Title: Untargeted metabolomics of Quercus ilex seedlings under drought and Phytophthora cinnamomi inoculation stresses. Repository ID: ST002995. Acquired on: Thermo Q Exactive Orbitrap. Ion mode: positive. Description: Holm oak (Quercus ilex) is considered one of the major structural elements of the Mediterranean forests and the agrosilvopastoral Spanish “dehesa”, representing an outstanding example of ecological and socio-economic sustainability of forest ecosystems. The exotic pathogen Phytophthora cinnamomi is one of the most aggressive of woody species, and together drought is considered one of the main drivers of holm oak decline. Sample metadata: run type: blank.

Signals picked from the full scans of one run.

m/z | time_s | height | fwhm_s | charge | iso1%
111.044 | 666 | 2.8e5 | 8 | - | -
140.995 | 666 | 2.2e5 | 3 | - | -
409.271 | 666 | 1.2e6 | 2 | - | -
668.618 | 666 | 4.4e5 | 2 | - | -
101.099 | 666 | 2.4e5 | 7 | - | -
145.984 | 666 | 2.1e5 | 4 | - | -
321.240 | 666 | 2.1e5 | 3 | - | -
218.994 | 667 | 2.6e5 | 13 | - | -
647.165 | 667 | 4.0e5 | 2 | - | -
237.074 | 667 | 2.8e5 | 30 | - | -
210.006 | 667 | 2.3e5 | 4 | - | -
141.091 | 667 | 2.2e5 | 4 | - | -
149.006 | 667 | 1.2e6 | 25 | - | -
271.151 | 667 | 2.9e5 | 16 | - | -
365.302 | 667 | 1.9e5 | 3 | - | -
353.302 | 668 | 8.3e5 | 2 | - | -
397.271 | 668 | 4.1e5 | 1 | - | -
86.956 | 668 | 2.3e5 | 2 | - | -
399.241 | 668 | 2.2e5 | 3 | - | -
452.844 | 668 | 2.1e5 | 2 | - | -
325.235 | 668 | 2.7e5 | 9 | - | -
124.075 | 668 | 2.5e5 | 3 | - | -
244.910 | 668 | 2.2e5 | 4 | - | -
136.004 | 668 | 1.9e5 | 4 | - | -
349.183 | 668 | 2.7e5 | 4 | - | -
83.085 | 668 | 2.7e5 | 7 | - | -
298.953 | 668 | 2.6e5 | 5 | - | -
231.047 | 668 | 2.4e5 | 3 | - | -
470.889 | 668 | 2.3e5 | 2 | - | -
146.912 | 668 | 2.1e5 | 5 | - | -
117.091 | 668 | 2.5e5 | 4 | - | -
130.965 | 669 | 4.1e5 | 5 | - | -
124.972 | 669 | 3.3e5 | 106 | - | -
360.323 | 669 | 3.2e5 | 2 | - | -
186.045 | 669 | 3.2e5 | 6 | - | -
193.070 | 669 | 2.2e5 | 2 | - | -
306.894 | 669 | 2.2e5 | 3 | - | -
338.341 | 669 | 4.4e5 | 2 | - | -
391.227 | 669 | 3.9e5 | 6 | - | -
459.302 | 669 | 3.6e5 | 1 | - | -
518.375 | 669 | 3.4e5 | 1 | - | -
471.270 | 669 | 3.0e5 | 2 | - | -
497.257 | 669 | 2.8e5 | 1 | - | -
351.250 | 669 | 2.7e5 | 3 | - | -
304.932 | 669 | 2.3e5 | 5 | - | -
130.055 | 669 | 2.3e5 | 4 | - | -
407.312 | 670 | 3.5e5 | 3 | - | -
192.159 | 670 | 2.4e5 | 3 | - | -
675.600 | 670 | 4.8e5 | 1 | - | -
525.375 | 670 | 3.2e5 | 3 | - | -
164.001 | 670 | 2.4e5 | 5 | - | -
269.172 | 670 | 2.4e5 | 6 | - | -
116.982 | 670 | 1.2e6 | 8 | - | -
317.245 | 670 | 6.1e5 | 2 | - | -
770.849 | 670 | 2.6e5 | 6 | - | -
476.906 | 670 | 2.4e5 | 6 | - | -
189.043 | 670 | 2.4e5 | 2 | - | -
626.659 | 671 | 4.1e5 | 2 | - | -
133.029 | 671 | 3.9e5 | 9 | - | -
106.999 | 671 | 2.8e5 | 8 | - | -
564.643 | 671 | 3.7e5 | 2 | - | -
167.067 | 671 | 3.1e5 | 5 | - | -
119.987 | 671 | 2.4e5 | 3 | - | -
101.092 | 671 | 2.2e5 | 4 | - | -
101.099 | 671 | 2.1e5 | 3 | - | -
427.281 | 671 | 3.1e5 | 5 | - | -
301.123 | 671 | 2.6e5 | 6 | - | -
212.100 | 671 | 2.6e5 | 6 | - | -
143.038 | 672 | 2.4e5 | 3 | - | -
328.159 | 672 | 2.3e5 | 5 | - | -
353.302 | 672 | 5.3e5 | 2 | - | -
272.185 | 672 | 2.4e5 | 8 | - | -
346.957 | 672 | 2.4e5 | 8 | - | -
397.328 | 672 | 4.5e5 | 2 | - | -
385.292 | 672 | 3.2e5 | 7 | - | -
245.078 | 672 | 2.5e5 | 2 | - | -
217.032 | 672 | 2.4e5 | 6 | - | -
657.565 | 673 | 4.5e5 | 1 | - | -
231.047 | 673 | 3.2e5 | 3 | - | -
231.084 | 673 | 3.1e5 | 10 | - | -
283.188 | 673 | 2.6e5 | 6 | - | -
138.066 | 673 | 2.3e5 | 7 | - | -
86.956 | 673 | 2.0e5 | 2 | - | -
89.961 | 673 | 2.9e5 | 12 | - | -
111.044 | 673 | 2.7e5 | 6 | - | -
139.063 | 673 | 2.5e5 | 5 | - | -
172.094 | 673 | 2.5e5 | 9 | - | -
141.091 | 673 | 2.2e5 | 5 | - | -
230.247 | 673 | 2.2e5 | 5 | - | -
165.088 | 673 | 1.9e5 | 3 | - | -
301.127 | 673 | 2.3e5 | 3 | - | -
312.897 | 673 | 2.0e5 | 3 | - | -
243.120 | 674 | 2.6e5 | 3 | - | -
244.910 | 674 | 2.5e5 | 2 | - | -
71.988 | 674 | 2.8e5 | 5 | - | -
262.916 | 674 | 2.8e5 | 8 | - | -
164.001 | 674 | 2.5e5 | 5 | - | -
578.659 | 674 | 9.2e5 | 3 | 1 | 49
216.056 | 674 | 2.3e5 | 3 | - | -
331.209 | 675 | 3.7e5 | 22 | - | -
104.107 | 675 | 2.9e5 | 6 | - | -
411.344 | 675 | 9.4e5 | 2 | - | -
324.325 | 675 | 6.7e5 | 2 | - | -
346.308 | 675 | 6.3e5 | 2 | - | -
76.076 | 675 | 2.9e5 | 5 | - | -
492.833 | 675 | 2.9e5 | 5 | - | -
220.967 | 675 | 2.2e5 | 4 | - | -
149.006 | 675 | 1.3e6 | 15 | - | -
470.889 | 675 | 3.1e5 | 6 | - | -
104.010 | 675 | 2.5e5 | 2 | - | -
241.104 | 675 | 3.2e5 | 28 | - | -
186.045 | 675 | 2.6e5 | 4 | - | -
395.313 | 676 | 2.6e5 | 1 | - | -
244.901 | 676 | 2.5e5 | 3 | - | -
306.894 | 676 | 2.2e5 | 2 | - | -
116.982 | 676 | 1.1e6 | 9 | - | -
201.100 | 676 | 6.1e5 | 12 | - | -
207.099 | 676 | 2.3e5 | 6 | - | -
690.828 | 676 | 4.2e5 | 15 | - | -
295.188 | 676 | 4.1e5 | 46 | - | -
130.965 | 676 | 4.1e5 | 4 | - | -
832.820 | 676 | 3.0e5 | 8 | - | -
272.185 | 676 | 2.3e5 | 2 | - | -
437.287 | 677 | 3.6e5 | 1 | - | -
383.203 | 677 | 3.3e5 | 41 | - | -
271.151 | 677 | 2.3e5 | 3 | - | -
249.184 | 677 | 2.8e5 | 11 | - | -
162.030 | 677 | 2.9e5 | 13 | - | -
98.961 | 677 | 2.8e5 | 3 | - | -
130.055 | 677 | 2.7e5 | 8 | - | -
172.094 | 677 | 2.6e5 | 3 | - | -
152.046 | 677 | 2.6e5 | 10 | - | -
349.183 | 677 | 2.5e5 | 3 | - | -
83.085 | 677 | 2.5e5 | 6 | - | -
770.850 | 677 | 2.5e5 | 4 | - | -
76.075 | 677 | 2.3e5 | 2 | - | -
116.990 | 678 | 1.2e6 | 16 | - | -
716.228 | 678 | 3.5e5 | 1 | - | -
281.208 | 678 | 2.8e5 | 11 | - | -
159.062 | 678 | 2.7e5 | 2 | - | -
231.084 | 678 | 2.6e5 | 3 | - | -
447.217 | 678 | 2.6e5 | 10 | - | -
124.075 | 678 | 2.4e5 | 6 | - | -
150.127 | 678 | 2.3e5 | 4 | - | -
213.073 | 678 | 3.6e5 | 12 | - | -
402.902 | 678 | 3.4e5 | 17 | - | -
281.172 | 678 | 3.4e5 | 38 | - | -
269.172 | 678 | 2.8e5 | 3 | - | -
328.159 | 678 | 2.4e5 | 3 | - | -
244.910 | 678 | 2.4e5 | 3 | - | -
149.018 | 678 | 1.4e6 | 41 | - | -
312.326 | 678 | 8.5e5 | 2 | - | -
201.037 | 678 | 3.3e5 | 7 | - | -
334.307 | 679 | 9.7e5 | 2 | - | -
223.166 | 679 | 2.9e5 | 18 | - | -
385.292 | 679 | 2.8e5 | 5 | - | -
459.200 | 679 | 3.5e5 | 2 | - | -
575.412 | 679 | 2.3e5 | 2 | - | -
243.120 | 679 | 2.2e5 | 4 | - | -
116.982 | 679 | 1.4e6 | 9 | - | -
369.231 | 679 | 1.4e6 | 2 | - | -
149.006 | 679 | 1.2e6 | 14 | - | -
323.225 | 679 | 9.0e5 | 2 | - | -
391.213 | 679 | 5.5e5 | 2 | - | -
423.322 | 679 | 4.3e5 | 2 | - | -
267.268 | 679 | 3.6e5 | 42 | - | -
405.259 | 679 | 2.5e5 | 14 | - | -
553.407 | 680 | 4.3e5 | 2 | - | -
401.257 | 680 | 3.0e5 | 1 | - | -
116.982 | 680 | 1.2e6 | 5 | - | -
89.961 | 680 | 2.9e5 | 3 | - | -
569.432 | 680 | 2.6e5 | 2 | - | -
478.388 | 680 | 1.1e6 | 7 | - | -
469.385 | 680 | 6.4e5 | 2 | - | -
859.604 | 680 | 4.3e5 | 4 | - | -
464.373 | 680 | 3.4e5 | 5 | - | -
167.068 | 680 | 2.2e5 | 2 | - | -
454.425 | 681 | 1.1e6 | 2 | 1 | 28
476.407 | 681 | 1.0e6 | 2 | - | -
130.965 | 681 | 4.2e5 | 3 | - | -
509.284 | 681 | 3.7e5 | 6 | - | -
186.912 | 681 | 2.4e5 | 3 | - | -
301.123 | 681 | 2.3e5 | 3 | - | -
719.448 | 681 | 4.5e5 | 6 | - | -
503.267 | 681 | 4.1e5 | 8 | - | -
262.916 | 681 | 3.1e5 | 7 | - | -
450.357 | 681 | 2.3e5 | 4 | - | -
167.988 | 681 | 3.2e5 | 11 | - | -
207.099 | 681 | 2.9e5 | 9 | - | -
140.995 | 681 | 2.5e5 | 3 | - | -
338.341 | 682 | 1.5e6 | 2 | 1 | 23
479.392 | 682 | 4.0e5 | 7 | - | -
213.073 | 682 | 3.3e5 | 3 | - | -
138.066 | 682 | 3.0e5 | 5 | - | -
86.956 | 682 | 2.5e5 | 3 | - | -
124.075 | 682 | 2.3e5 | 6 | - | -
323.255 | 682 | 2.2e5 | 3 | - | -
145.049 | 682 | 2.6e5 | 2 | - | -
493.349 | 682 | 4.3e5 | 2 | - | -
201.037 | 682 | 3.5e5 | 4 | - | -
